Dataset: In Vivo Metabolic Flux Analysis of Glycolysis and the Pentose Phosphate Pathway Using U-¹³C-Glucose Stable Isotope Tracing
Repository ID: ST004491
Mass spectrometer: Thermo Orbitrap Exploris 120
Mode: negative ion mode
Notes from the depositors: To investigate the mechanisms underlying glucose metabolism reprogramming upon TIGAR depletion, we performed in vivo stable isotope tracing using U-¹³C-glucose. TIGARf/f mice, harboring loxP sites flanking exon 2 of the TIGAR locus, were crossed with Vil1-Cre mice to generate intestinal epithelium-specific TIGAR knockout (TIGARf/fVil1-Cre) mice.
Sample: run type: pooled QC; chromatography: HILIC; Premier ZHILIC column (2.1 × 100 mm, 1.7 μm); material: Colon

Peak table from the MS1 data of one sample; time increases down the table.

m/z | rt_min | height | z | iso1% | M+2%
134.0472 | 0.33 | 2.2e5 | - | - | -
91.0220 | 0.33 | 2.0e6 | - | - | -
661.4390 | 0.33 | 1.6e6 | 1 | 46 | -
407.2955 | 0.33 | 1.1e6 | 1 | 37 | -
293.1753 | 0.33 | 5.4e5 | - | - | -
655.4217 | 0.33 | 5.1e5 | 1 | 54 | -
573.2080 | 0.33 | 4.4e5 | - | - | -
409.3109 | 0.33 | 3.4e5 | - | - | -
283.1104 | 0.33 | 2.8e5 | - | - | -
117.9287 | 0.33 | 2.3e5 | - | - | -
965.4274 | 0.34 | 1.9e6 | 1 | 97 | -
149.0096 | 0.34 | 1.3e6 | - | - | -
457.2264 | 0.34 | 1.2e6 | - | - | -
917.4268 | 0.34 | 9.0e5 | - | - | -
543.2964 | 0.34 | 7.9e5 | - | - | -
534.2625 | 0.34 | 6.9e5 | - | - | -
585.3286 | 0.34 | 6.0e5 | 1 | 61 | -
281.1581 | 0.34 | 3.8e5 | - | - | -
445.3687 | 0.34 | 3.8e5 | - | - | -
463.0117 | 0.34 | 3.6e5 | - | - | -
947.5044 | 0.34 | 3.6e5 | - | - | -
393.2778 | 0.34 | 2.5e5 | - | - | -
635.4793 | 0.34 | 2.4e5 | - | - | -
205.1596 | 0.34 | 2.0e6 | - | - | -
429.1948 | 0.34 | 2.0e6 | - | - | -
447.0639 | 0.34 | 1.4e6 | - | - | -
415.3065 | 0.34 | 1.3e6 | 1 | 43 | -
839.4866 | 0.34 | 1.2e6 | 1 | 60 | -
461.2911 | 0.34 | 1.2e6 | 1 | 28 | -
96.2791 | 0.34 | 9.3e5 | - | - | -
723.5934 | 0.34 | 9.3e5 | 1 | 39 | -
313.0785 | 0.34 | 8.3e5 | - | - | -
168.9894 | 0.34 | 7.7e5 | - | - | -
942.4296 | 0.34 | 6.0e5 | - | - | -
388.1554 | 0.34 | 5.7e5 | - | - | -
709.4809 | 0.34 | 5.6e5 | - | - | -
93.5009 | 0.34 | 5.6e5 | - | - | -
206.1632 | 0.34 | 5.2e5 | - | - | -
959.5717 | 0.34 | 4.9e5 | - | - | -
685.4814 | 0.34 | 4.7e5 | - | - | -
